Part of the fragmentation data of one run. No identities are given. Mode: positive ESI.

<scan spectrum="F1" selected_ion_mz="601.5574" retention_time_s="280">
<m_z>181.131 213.116 240.231 241.233 245.150 301.130 301.253 301.284 302.287 379.219 581.358 584.396 599.278 599.345</m_z>
<rel_int>8 11 87 24 7 7 11 100 18 9 11 8 10 8</rel_int>
</scan>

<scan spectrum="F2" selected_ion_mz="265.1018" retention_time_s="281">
<m_z>109.065 133.099 138.091 142.997 153.088 153.125 178.099 181.121 205.134 208.131 231.135 249.142 249.193 265.105</m_z>
<rel_int>7 6 6 7 7 9 6 7 7 6 8 8 7 100</rel_int>
</scan>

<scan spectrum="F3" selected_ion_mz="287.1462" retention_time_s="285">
<m_z>112.081 113.060 114.062 119.085 135.082 172.055 189.171 213.122 215.078 240.232 249.026 253.185 285.286 287.142</m_z>
<rel_int>9 100 24 8 9 10 9 9 8 11 9 8 8 8</rel_int>
</scan>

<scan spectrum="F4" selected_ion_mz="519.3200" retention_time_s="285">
<m_z>107.088 148.081 153.132 155.100 205.163 211.104 220.089 277.177 293.178 304.155 451.496 472.347 516.276 519.324</m_z>
<rel_int>22 25 21 29 22 22 21 22 26 23 24 24 21 100</rel_int>
</scan>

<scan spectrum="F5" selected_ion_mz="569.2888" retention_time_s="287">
<m_z>99.045 111.083 133.090 141.094 143.105 208.123 227.127 291.194 333.156 363.246 383.239 415.225 535.325 569.292</m_z>
<rel_int>14 17 15 15 15 14 17 14 18 15 15 17 17 100</rel_int>
</scan>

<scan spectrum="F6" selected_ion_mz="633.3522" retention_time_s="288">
<m_z>133.103 247.147 263.149 265.110 280.267 295.082 297.161 316.288 319.198 537.289 613.331 617.359 631.355 633.345</m_z>
<rel_int>30 29 31 30 32 29 30 33 29 31 41 40 33 100</rel_int>
</scan>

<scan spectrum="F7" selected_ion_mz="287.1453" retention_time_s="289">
<m_z>109.091 113.060 129.042 141.051 151.074 155.095 157.081 171.103 181.025 183.085 212.083 236.103 251.111 251.193</m_z>
<rel_int>8 100 10 8 10 9 9 8 11 8 10 9 9 15</rel_int>
</scan>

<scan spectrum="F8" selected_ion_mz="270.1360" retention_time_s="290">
<m_z>93.074 97.064 173.023 211.200 213.126 215.087 224.132 233.187 235.191 237.194 241.136 251.202 251.717 252.166</m_z>
<rel_int>47 53 46 65 42 54 70 100 42 39 74 82 37 44</rel_int>
</scan>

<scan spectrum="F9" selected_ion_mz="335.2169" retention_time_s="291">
<m_z>139.111 151.110 196.095 206.120 228.100 233.126 235.168 239.170 241.068 253.190 261.063 317.213 333.164 335.219</m_z>
<rel_int>9 11 10 10 13 11 9 9 9 10 10 20 15 100</rel_int>
</scan>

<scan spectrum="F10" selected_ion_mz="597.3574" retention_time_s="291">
<m_z>123.069 167.079 219.175 223.135 227.129 238.127 347.224 409.179 424.226 579.430 594.299 595.313 595.345 597.362</m_z>
<rel_int>26 23 23 25 39 24 23 47 32 24 29 59 45 100</rel_int>
</scan>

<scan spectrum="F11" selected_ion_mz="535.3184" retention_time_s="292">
<m_z>107.084 111.079 143.106 181.122 184.074 227.126 251.123 269.152 377.191 515.293 517.305 533.276 533.306 535.322</m_z>
<rel_int>33 25 27 41 32 39 27 28 28 33 36 34 43 100</rel_int>
</scan>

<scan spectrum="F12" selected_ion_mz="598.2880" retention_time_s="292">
<m_z>139.111 183.102 211.098 212.097 265.100 311.218 343.230 409.189 423.236 425.267 581.315 595.346 596.344 598.296</m_z>
<rel_int>17 26 31 18 23 17 18 20 21 21 30 33 33 100</rel_int>
</scan>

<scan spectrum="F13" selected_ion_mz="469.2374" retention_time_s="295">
<m_z>105.070 119.087 159.099 214.253 221.163 223.130 225.081 225.111 259.155 262.149 265.120 309.135 462.673 469.243</m_z>
<rel_int>13 13 13 17 15 13 13 15 14 15 14 14 16 100</rel_int>
</scan>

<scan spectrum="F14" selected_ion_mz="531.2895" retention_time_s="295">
<m_z>143.104 182.090 245.141 277.141 278.146 278.180 307.193 314.185 370.225 497.313 529.301 529.321 529.353 531.297</m_z>
<rel_int>6 4 5 100 7 4 5 4 4 6 5 4 6 11</rel_int>
</scan>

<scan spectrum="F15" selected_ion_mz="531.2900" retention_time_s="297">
<m_z>85.069 109.066 155.147 163.104 207.118 227.124 300.209 367.078 394.134 476.273 493.325 512.271 513.302 531.296</m_z>
<rel_int>47 47 44 49 43 43 43 51 47 45 60 51 45 100</rel_int>
</scan>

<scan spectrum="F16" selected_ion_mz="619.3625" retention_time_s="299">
<m_z>167.056 213.111 214.115 215.119 227.129 267.154 312.126 429.207 430.342 449.206 471.262 563.411 616.462 619.371</m_z>
<rel_int>68 66 77 66 92 70 66 92 70 68 66 85 100 100</rel_int>
</scan>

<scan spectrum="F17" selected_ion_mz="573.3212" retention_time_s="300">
<m_z>108.049 123.081 125.099 265.175 289.151 293.200 369.229 385.224 528.699 537.352 553.297 555.248 555.315 573.324</m_z>
<rel_int>47 78 49 53 49 53 76 72 50 53 56 51 92 100</rel_int>
</scan>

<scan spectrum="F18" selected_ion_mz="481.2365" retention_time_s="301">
<m_z>135.080 139.116 163.797 165.074 177.125 183.104 187.111 239.123 265.107 276.203 303.187 312.125 479.295 481.240</m_z>
<rel_int>27 20 25 22 20 21 20 22 27 23 21 23 54 100</rel_int>
</scan>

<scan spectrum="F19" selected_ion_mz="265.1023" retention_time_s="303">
<m_z>81.071 97.089 101.057 205.119 223.121 225.143 225.191 227.149 237.073 243.084 247.166 249.145 257.043 265.103</m_z>
<rel_int>22 21 14 17 22 15 20 18 20 18 20 20 15 100</rel_int>
</scan>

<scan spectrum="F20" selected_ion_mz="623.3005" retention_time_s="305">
<m_z>147.110 209.079 226.976 227.133 303.161 353.201 411.241 435.198 436.204 437.216 621.315 621.360 621.401 623.304</m_z>
<rel_int>11 23 6 7 6 6 6 21 7 10 8 13 10 100</rel_int>
</scan>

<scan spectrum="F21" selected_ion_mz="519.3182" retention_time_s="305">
<m_z>97.089 165.095 179.106 202.261 228.154 249.149 261.160 267.167 274.130 285.205 299.147 501.319 517.252 517.314</m_z>
<rel_int>53 51 46 63 51 54 60 46 53 60 50 100 56 86</rel_int>
</scan>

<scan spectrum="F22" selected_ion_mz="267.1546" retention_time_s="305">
<m_z>135.080 157.071 157.098 169.043 209.092 215.057 231.144 249.149 249.180 250.190 251.158 251.193 265.107 267.156</m_z>
<rel_int>19 18 21 15 23 17 15 17 20 23 18 21 17 100</rel_int>
</scan>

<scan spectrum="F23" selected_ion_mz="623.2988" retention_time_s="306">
<m_z>101.085 133.067 168.966 209.076 225.009 230.143 269.182 365.234 381.257 435.198 437.208 621.327 621.382 623.304</m_z>
<rel_int>5 5 5 10 5 5 5 5 5 6 6 9 12 100</rel_int>
</scan>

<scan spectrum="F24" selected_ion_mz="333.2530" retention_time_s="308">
<m_z>85.065 93.069 110.096 149.059 153.100 172.120 173.038 181.104 232.092 239.058 256.213 264.154 273.224 333.257</m_z>
<rel_int>26 23 34 100 32 21 28 21 23 25 23 23 26 34</rel_int>
</scan>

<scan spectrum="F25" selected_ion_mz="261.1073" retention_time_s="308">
<m_z>95.051 101.059 113.036 113.061 115.073 125.094 145.093 167.088 219.056 225.146 227.158 242.184 244.197 261.109</m_z>
<rel_int>25 21 30 71 22 26 23 30 22 44 24 23 29 100</rel_int>
</scan>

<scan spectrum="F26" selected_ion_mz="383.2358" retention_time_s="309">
<m_z>109.067 197.099 227.144 256.147 263.084 273.068 275.231 305.097 307.149 366.285 371.187 381.254 381.699 383.238</m_z>
<rel_int>30 29 25 33 24 29 29 29 25 28 29 50 27 100</rel_int>
</scan>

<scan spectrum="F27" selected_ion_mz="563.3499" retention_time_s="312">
<m_z>121.102 157.088 165.123 209.121 231.117 349.179 371.211 379.169 408.207 408.685 547.235 561.318 561.336 563.350</m_z>
<rel_int>18 19 17 18 28 18 18 22 20 23 20 34 37 100</rel_int>
</scan>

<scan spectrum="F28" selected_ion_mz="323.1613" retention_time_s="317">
<m_z>93.069 95.078 99.077 107.049 137.094 143.068 161.057 230.124 251.072 267.101 305.239 321.203 321.247 323.162</m_z>
<rel_int>26 26 24 24 24 23 23 29 29 23 24 69 41 100</rel_int>
</scan>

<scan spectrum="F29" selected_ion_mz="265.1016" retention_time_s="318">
<m_z>83.084 133.103 177.101 205.199 210.924 215.127 225.140 247.093 247.153 247.203 249.151 254.139 258.229 265.103</m_z>
<rel_int>19 19 21 19 31 25 24 36 19 20 19 25 24 100</rel_int>
</scan>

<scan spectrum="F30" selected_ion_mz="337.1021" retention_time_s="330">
<m_z>81.072 83.088 163.148 218.155 223.178 245.075 273.182 275.201 293.205 318.163 320.235 321.266 335.216 337.103</m_z>
<rel_int>6 5 6 6 5 6 9 8 6 6 5 6 7 100</rel_int>
</scan>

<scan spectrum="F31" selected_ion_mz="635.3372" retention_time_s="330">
<m_z>129.065 163.064 191.112 200.088 227.002 227.127 283.170 321.205 323.222 338.194 447.238 633.281 633.362 635.333</m_z>
<rel_int>34 32 32 31 31 40 32 31 49 33 50 32 69 100</rel_int>
</scan>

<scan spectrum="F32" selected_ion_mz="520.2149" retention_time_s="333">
<m_z>106.046 149.059 149.097 165.092 175.111 275.121 276.150 293.101 337.128 360.273 378.206 399.150 518.281 518.325</m_z>
<rel_int>14 100 25 15 13 18 15 40 17 22 15 16 15 16</rel_int>
</scan>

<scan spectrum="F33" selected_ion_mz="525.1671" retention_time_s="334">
<m_z>125.866 183.104 185.079 227.135 229.162 264.119 324.794 337.268 362.283 505.322 509.413 517.794 523.323 525.174</m_z>
<rel_int>6 7 6 6 7 7 6 6 7 6 7 8 8 100</rel_int>
</scan>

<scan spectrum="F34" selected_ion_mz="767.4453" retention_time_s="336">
<m_z>123.087 191.110 211.171 227.128 259.293 276.160 277.194 353.186 588.332 627.345 629.367 764.446 765.442 767.454</m_z>
<rel_int>27 27 23 32 22 27 23 24 22 30 23 24 57 100</rel_int>
</scan>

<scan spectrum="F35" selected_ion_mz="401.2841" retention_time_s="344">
<m_z>97.064 105.019 133.100 143.133 149.135 167.100 191.058 208.146 222.098 253.135 267.164 287.211 390.215 401.288</m_z>
<rel_int>15 12 11 10 10 11 14 12 17 11 12 11 11 100</rel_int>
</scan>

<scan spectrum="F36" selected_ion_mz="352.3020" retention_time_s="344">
<m_z>92.058 124.083 133.081 151.089 169.122 177.113 183.029 195.095 215.020 261.193 261.234 335.281 337.226 337.276</m_z>
<rel_int>19 26 19 23 23 22 23 22 23 23 22 100 22 21</rel_int>
</scan>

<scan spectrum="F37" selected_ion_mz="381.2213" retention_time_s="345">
<m_z>89.060 109.101 160.085 169.109 243.033 252.186 255.215 276.999 337.164 347.247 360.187 362.231 379.249 381.225</m_z>
<rel_int>9 9 9 8 9 7 7 8 7 8 7 7 14 100</rel_int>
</scan>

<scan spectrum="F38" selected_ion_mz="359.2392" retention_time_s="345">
<m_z>101.098 107.089 125.096 129.093 153.092 163.151 171.137 185.115 189.113 217.144 218.146 323.258 357.263 359.242</m_z>
<rel_int>25 28 39 44 49 25 54 26 28 80 27 38 100 38</rel_int>
</scan>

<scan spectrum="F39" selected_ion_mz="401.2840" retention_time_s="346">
<m_z>133.060 143.095 145.103 161.087 169.119 183.105 215.122 220.093 269.124 269.199 311.167 346.257 378.197 401.287</m_z>
<rel_int>13 13 18 15 15 24 14 17 16 14 13 16 14 100</rel_int>
</scan>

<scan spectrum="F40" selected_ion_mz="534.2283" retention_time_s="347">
<m_z>105.034 149.061 149.088 150.061 161.104 171.147 193.088 249.084 269.209 307.119 308.118 351.143 532.391 534.230</m_z>
<rel_int>66 100 36 32 31 33 62 28 28 41 30 50 29 31</rel_int>
</scan>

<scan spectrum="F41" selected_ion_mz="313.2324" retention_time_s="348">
<m_z>106.050 109.102 123.113 149.059 181.166 197.190 213.117 221.184 233.162 259.216 277.210 284.902 311.159 313.233</m_z>
<rel_int>13 18 11 16 13 18 10 12 12 10 13 10 13 100</rel_int>
</scan>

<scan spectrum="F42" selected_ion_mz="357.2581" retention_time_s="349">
<m_z>96.091 123.087 131.085 152.158 155.115 161.099 165.164 172.112 257.200 277.194 282.270 297.293 322.237 357.261</m_z>
<rel_int>15 11 13 14 11 16 12 11 12 12 14 15 12 100</rel_int>
</scan>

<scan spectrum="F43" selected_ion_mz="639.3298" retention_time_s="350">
<m_z>185.098 222.120 223.133 255.190 265.173 294.176 349.162 349.210 371.244 423.198 469.240 623.434 637.204 639.336</m_z>
<rel_int>15 17 15 15 16 17 15 16 16 18 16 16 16 100</rel_int>
</scan>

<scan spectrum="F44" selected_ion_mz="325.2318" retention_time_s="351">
<m_z>98.988 153.066 153.085 166.166 174.132 193.127 203.054 209.215 220.089 261.217 269.114 289.251 306.266 325.234</m_z>
<rel_int>24 15 15 19 15 18 16 19 14 14 14 16 15 100</rel_int>
</scan>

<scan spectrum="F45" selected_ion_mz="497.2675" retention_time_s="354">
<m_z>97.103 133.099 177.112 211.095 236.150 245.144 245.222 273.167 293.160 323.092 458.334 477.318 479.215 497.270</m_z>
<rel_int>19 16 22 17 95 18 16 20 16 19 16 19 20 100</rel_int>
</scan>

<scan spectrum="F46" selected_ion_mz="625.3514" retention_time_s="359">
<m_z>123.080 219.113 232.093 239.136 263.162 295.148 297.142 305.191 352.199 542.085 551.595 623.372 623.428 625.359</m_z>
<rel_int>19 21 21 22 19 20 24 19 20 20 20 54 38 100</rel_int>
</scan>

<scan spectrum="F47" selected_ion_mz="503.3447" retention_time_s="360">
<m_z>98.068 107.086 127.113 147.141 149.098 177.159 181.152 214.214 249.182 251.078 299.125 338.187 467.327 501.307</m_z>
<rel_int>63 100 71 65 63 63 75 65 69 67 73 73 98 67</rel_int>
</scan>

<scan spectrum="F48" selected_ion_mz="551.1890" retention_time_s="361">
<m_z>105.031 141.972 149.061 150.062 193.081 261.123 289.200 335.001 341.099 342.102 356.227 548.352 549.323 549.372</m_z>
<rel_int>30 32 100 41 50 36 35 35 42 37 32 38 73 52</rel_int>
</scan>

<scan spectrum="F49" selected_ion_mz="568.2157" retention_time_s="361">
<m_z>105.035 125.096 149.059 193.085 233.177 245.041 249.160 301.130 341.099 366.093 547.298 549.355 565.346 566.435</m_z>
<rel_int>32 49 100 42 27 27 28 45 42 30 30 39 27 73</rel_int>
</scan>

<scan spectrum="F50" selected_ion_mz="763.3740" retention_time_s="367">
<m_z>321.145 322.150 365.136 366.131 421.232 422.235 423.235</m_z>
<rel_int>11 3 13 3 100 16 5</rel_int>
</scan>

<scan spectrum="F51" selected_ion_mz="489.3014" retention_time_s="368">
<m_z>91.056 125.106 143.109 145.108 177.136 227.126 229.096 273.170 275.171 436.216 444.310 468.387 471.279 487.327</m_z>
<rel_int>26 27 24 24 23 35 24 100 28 24 31 28 34 27</rel_int>
</scan>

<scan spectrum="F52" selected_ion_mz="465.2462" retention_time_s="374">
<m_z>89.066 131.071 146.102 216.189 221.186 282.179 322.250 359.158 385.293 386.296 451.351 456.208 463.265 463.303</m_z>
<rel_int>11 13 13 14 13 12 13 14 100 16 13 12 28 20</rel_int>
</scan>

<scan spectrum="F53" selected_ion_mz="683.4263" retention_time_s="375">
<m_z>133.089 175.094 177.110 203.111 227.196 247.202 339.157 395.227 405.719 407.203 495.243 497.325 680.933 681.431</m_z>
<rel_int>55 44 99 42 41 40 38 44 35 38 36 40 58 100</rel_int>
</scan>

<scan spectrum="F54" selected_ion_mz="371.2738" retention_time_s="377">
<m_z>93.072 119.088 139.118 173.117 177.168 200.791 224.081 283.254 299.161 308.292 309.202 323.206 351.161 371.278</m_z>
<rel_int>8 11 8 9 11 7 8 7 8 10 8 8 8 100</rel_int>
</scan>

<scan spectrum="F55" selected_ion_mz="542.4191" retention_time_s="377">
<m_z>85.067 115.112 135.080 151.118 177.092 203.125 203.157 243.238 307.258 427.237 525.394 526.403 540.350 540.432</m_z>
<rel_int>52 60 73 54 56 59 52 71 67 56 100 86 56 73</rel_int>
</scan>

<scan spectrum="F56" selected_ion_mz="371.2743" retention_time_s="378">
<m_z>93.074 127.112 132.108 153.130 183.207 207.187 260.051 266.995 283.255 291.172 325.276 336.301 349.201 371.278</m_z>
<rel_int>5 5 8 8 5 10 5 5 5 5 5 5 5 100</rel_int>
</scan>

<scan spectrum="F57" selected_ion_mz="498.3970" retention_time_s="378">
<m_z>97.064 105.033 117.095 133.083 151.116 181.049 185.128 236.150 245.110 399.271 481.329 481.380 482.383 498.396</m_z>
<rel_int>22 24 22 23 23 26 23 100 25 25 23 24 46 41</rel_int>
</scan>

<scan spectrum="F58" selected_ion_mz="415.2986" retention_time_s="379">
<m_z>159.076 179.076 234.155 297.094 297.179 319.258 336.323 337.204 339.192 355.297 381.262 413.288 413.709 415.304</m_z>
<rel_int>7 5 5 11 7 5 6 6 6 7 5 7 7 100</rel_int>
</scan>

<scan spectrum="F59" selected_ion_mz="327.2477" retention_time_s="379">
<m_z>123.080 139.111 160.118 185.025 235.219 245.232 263.243 269.232 287.071 290.086 293.249 309.815 325.233 327.252</m_z>
<rel_int>17 19 22 29 20 21 19 18 17 18 15 17 16 100</rel_int>
</scan>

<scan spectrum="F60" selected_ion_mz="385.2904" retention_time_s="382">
<m_z>143.140 191.145 209.146 232.174 249.170 266.009 303.226 335.216 335.256 368.299 371.237 383.188 383.276 385.293</m_z>
<rel_int>28 22 28 19 23 19 21 26 19 18 18 18 22 100</rel_int>
</scan>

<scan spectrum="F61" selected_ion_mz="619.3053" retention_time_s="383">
<m_z>121.063 224.135 225.108 255.176 281.100 335.086 412.013 457.363 491.274 495.326 499.355 598.295 617.414 619.310</m_z>
<rel_int>13 14 13 12 12 13 13 12 12 12 16 14 17 100</rel_int>
</scan>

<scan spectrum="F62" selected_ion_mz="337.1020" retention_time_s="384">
<m_z>109.022 127.112 171.100 179.103 179.140 220.154 237.184 256.106 273.186 291.197 292.202 321.208 335.221 337.106</m_z>
<rel_int>19 19 22 23 19 21 24 19 24 25 32 20 19 100</rel_int>
</scan>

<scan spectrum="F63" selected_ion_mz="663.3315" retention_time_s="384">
<m_z>225.108 275.129 299.178 331.236 337.101 339.159 445.242 519.340 543.389 544.382 583.431 661.397 661.447 663.335</m_z>
<rel_int>13 9 9 8 8 11 9 8 13 10 13 9 24 100</rel_int>
</scan>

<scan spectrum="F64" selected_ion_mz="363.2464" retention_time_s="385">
<m_z>145.096 163.070 165.133 166.082 175.149 197.136 235.091 255.087 319.188 344.254 357.112 357.918 361.241 363.248</m_z>
<rel_int>11 18 13 10 14 9 9 11 13 11 10 13 13 100</rel_int>
</scan>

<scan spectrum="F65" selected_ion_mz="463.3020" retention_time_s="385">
<m_z>93.104 135.117 141.092 168.979 176.107 188.039 193.155 211.096 233.080 273.167 385.284 445.285 460.165 463.305</m_z>
<rel_int>15 13 13 13 13 16 13 13 16 13 14 15 14 100</rel_int>
</scan>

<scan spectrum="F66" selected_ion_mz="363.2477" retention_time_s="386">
<m_z>83.086 95.049 147.101 233.156 235.039 251.108 288.230 289.218 293.225 319.149 329.300 346.241 348.163 361.235</m_z>
<rel_int>86 77 86 100 80 54 69 69 63 91 89 57 60 63</rel_int>
</scan>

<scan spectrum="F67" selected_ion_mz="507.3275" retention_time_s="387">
<m_z>89.060 121.100 133.099 161.079 175.051 276.157 279.250 285.104 316.971 339.214 421.211 497.344 502.514 507.325</m_z>
<rel_int>14 12 12 11 12 11 12 14 14 12 11 14 12 100</rel_int>
</scan>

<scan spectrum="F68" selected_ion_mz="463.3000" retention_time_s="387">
<m_z>133.086 156.079 177.101 179.143 194.114 200.091 261.127 287.152 296.199 337.177 351.213 438.690 456.196 463.301</m_z>
<rel_int>8 9 9 9 9 10 9 9 9 10 9 12 9 100</rel_int>
</scan>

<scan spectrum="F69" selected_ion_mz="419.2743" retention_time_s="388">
<m_z>163.070 219.171 242.991 247.965 272.085 279.206 284.106 307.669 309.243 323.249 377.204 401.290 417.257 419.278</m_z>
<rel_int>14 13 13 15 15 16 22 14 15 13 18 16 25 100</rel_int>
</scan>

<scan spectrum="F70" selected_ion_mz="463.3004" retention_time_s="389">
<m_z>117.092 177.109 210.115 213.111 215.057 218.126 283.160 287.159 292.972 319.223 385.301 441.163 454.830 463.303</m_z>
<rel_int>15 17 21 17 15 17 16 18 17 17 15 15 17 100</rel_int>
</scan>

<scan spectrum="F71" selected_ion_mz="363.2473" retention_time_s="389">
<m_z>89.062 97.099 99.117 125.099 177.128 223.119 241.114 243.205 263.139 265.181 303.194 345.207 361.195 363.252</m_z>
<rel_int>19 16 20 14 27 21 23 16 14 15 16 16 15 100</rel_int>
</scan>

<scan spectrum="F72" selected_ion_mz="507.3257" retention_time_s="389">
<m_z>111.048 133.082 137.143 175.152 177.112 179.087 213.218 221.140 342.209 389.239 423.806 431.330 498.851 507.327</m_z>
<rel_int>33 26 27 28 49 25 31 37 26 33 28 29 26 100</rel_int>
</scan>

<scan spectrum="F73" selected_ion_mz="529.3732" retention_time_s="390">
<m_z>85.100 89.064 101.055 107.086 177.086 199.123 233.195 283.168 413.259 433.292 465.344 492.374 526.432 527.339</m_z>
<rel_int>65 82 61 53 61 55 71 55 100 56 69 63 84 61</rel_int>
</scan>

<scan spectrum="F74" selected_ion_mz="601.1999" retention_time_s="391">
<m_z>89.057 134.091 176.114 201.022 233.076 255.217 303.117 344.664 363.249 365.134 381.100 479.161 583.453 601.206</m_z>
<rel_int>18 17 20 19 31 17 20 18 17 19 22 27 26 100</rel_int>
</scan>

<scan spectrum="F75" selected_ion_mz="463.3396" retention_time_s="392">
<m_z>85.101 88.998 90.063 133.086 134.086 144.080 166.091 181.035 221.143 399.266 448.344 457.302 459.272 461.285</m_z>
<rel_int>64 73 59 78 55 55 52 53 61 52 56 100 56 75</rel_int>
</scan>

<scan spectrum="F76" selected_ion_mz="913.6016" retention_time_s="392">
<m_z>89.069 172.894 257.133 307.194 307.261 309.145 347.197 627.295 669.387 757.435 803.705 831.923 910.706 913.605</m_z>
<rel_int>13 9 9 11 10 10 9 9 10 9 9 9 11 100</rel_int>
</scan>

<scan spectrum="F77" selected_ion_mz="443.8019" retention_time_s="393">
<m_z>83.086 97.103 99.047 115.074 125.119 177.114 190.136 210.118 316.695 321.115 364.777 373.247 377.226 441.314</m_z>
<rel_int>49 46 51 60 60 93 55 52 49 51 52 48 52 100</rel_int>
</scan>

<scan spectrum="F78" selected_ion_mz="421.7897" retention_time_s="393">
<m_z>91.079 118.094 133.088 177.096 177.116 188.101 239.148 257.249 278.096 330.703 333.189 399.756 407.340 413.785</m_z>
<rel_int>39 40 44 60 40 52 92 100 41 42 53 42 46 44</rel_int>
</scan>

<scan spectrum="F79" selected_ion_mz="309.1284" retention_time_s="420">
<m_z>111.967 113.038 117.090 163.148 211.170 223.110 246.040 250.767 250.943 269.097 270.284 291.219 307.160 309.130</m_z>
<rel_int>5 7 4 6 5 5 6 3 5 5 6 5 4 100</rel_int>
</scan>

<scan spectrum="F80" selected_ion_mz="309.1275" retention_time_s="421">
<m_z>87.042 95.086 137.098 156.111 201.855 220.881 261.213 262.222 269.286 275.068 276.868 291.215 293.118 309.131</m_z>
<rel_int>9 5 7 11 5 6 11 6 7 4 6 5 4 100</rel_int>
</scan>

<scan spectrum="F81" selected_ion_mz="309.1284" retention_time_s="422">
<m_z>84.089 105.072 107.072 110.103 123.078 139.998 149.134 166.207 200.858 201.041 238.197 243.218 277.876 309.129</m_z>
<rel_int>7 4 6 6 4 5 4 4 5 5 4 6 4 100</rel_int>
</scan>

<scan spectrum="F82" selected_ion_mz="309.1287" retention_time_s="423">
<m_z>95.088 152.101 175.977 195.094 223.095 233.186 240.103 261.224 287.324 307.069 307.226 309.130</m_z>
<rel_int>4 4 3 5 5 3 4 3 4 2 2 100</rel_int>
</scan>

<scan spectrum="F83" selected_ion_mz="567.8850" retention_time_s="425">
<m_z>133.087 166.089 177.111 221.141 257.228 267.158 333.188 337.108 427.219 542.293 544.814 559.371 559.874 567.892</m_z>
<rel_int>50 53 78 54 50 53 100 54 49 58 56 75 56 92</rel_int>
</scan>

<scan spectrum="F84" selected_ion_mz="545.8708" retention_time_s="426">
<m_z>89.068 155.098 174.133 175.133 177.110 221.141 243.137 330.233 337.108 399.267 439.264 521.289 537.357 542.470</m_z>
<rel_int>73 93 93 71 67 64 60 91 100 84 76 71 84 73</rel_int>
</scan>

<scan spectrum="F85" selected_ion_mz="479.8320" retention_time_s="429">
<m_z>89.061 133.086 177.112 197.228 221.140 283.174 373.214 377.211 413.285 468.847 471.323 471.820 472.331 479.828</m_z>
<rel_int>100 86 49 37 57 31 56 45 32 38 97 72 33 44</rel_int>
</scan>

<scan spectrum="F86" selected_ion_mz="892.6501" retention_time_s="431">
<m_z>133.088 162.987 241.246 309.179 449.241 471.251 485.217 515.272 635.414 809.545 809.596 810.550 878.383 892.653</m_z>
<rel_int>27 18 17 18 18 18 24 24 17 21 17 30 20 100</rel_int>
</scan>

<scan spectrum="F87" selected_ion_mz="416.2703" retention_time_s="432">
<m_z>89.058 133.087 166.089 177.980 221.145 249.088 269.152 269.241 287.145 371.290 401.741 405.779 414.319 416.271</m_z>
<rel_int>14 36 20 18 18 24 18 16 18 17 15 15 16 100</rel_int>
</scan>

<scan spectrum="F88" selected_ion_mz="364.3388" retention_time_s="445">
<m_z>89.056 133.064 151.096 155.177 197.231 204.083 216.998 217.039 262.113 285.269 325.164 347.317 348.274 348.317</m_z>
<rel_int>23 18 56 22 24 25 22 28 19 17 19 100 18 25</rel_int>
</scan>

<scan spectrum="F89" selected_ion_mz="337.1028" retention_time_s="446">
<m_z>150.946 184.992 202.166 230.115 297.172 298.062 319.279 335.146 335.175 335.256 337.102</m_z>
<rel_int>18 9 18 21 13 9 13 13 14 18 100</rel_int>
</scan>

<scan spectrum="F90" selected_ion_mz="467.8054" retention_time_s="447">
<m_z>85.103 89.061 125.127 133.087 144.077 188.109 210.120 283.149 283.173 334.177 378.213 458.315 464.840 467.809</m_z>
<rel_int>8 15 8 12 9 10 7 8 8 8 10 10 8 100</rel_int>
</scan>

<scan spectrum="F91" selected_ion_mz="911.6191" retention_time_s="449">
<m_z>133.080 283.261 286.279 486.330 695.156 747.504 777.545 779.418 795.557 809.554 905.399 907.684 910.091 911.625</m_z>
<rel_int>6 6 6 8 6 6 6 6 8 6 6 9 6 100</rel_int>
</scan>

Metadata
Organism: Homo sapiens
Acquired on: maXis
Material: skin swab, lower back
Clinical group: healthy
Method: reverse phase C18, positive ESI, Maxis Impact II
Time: Week 3
Title: Lululemon clothes study
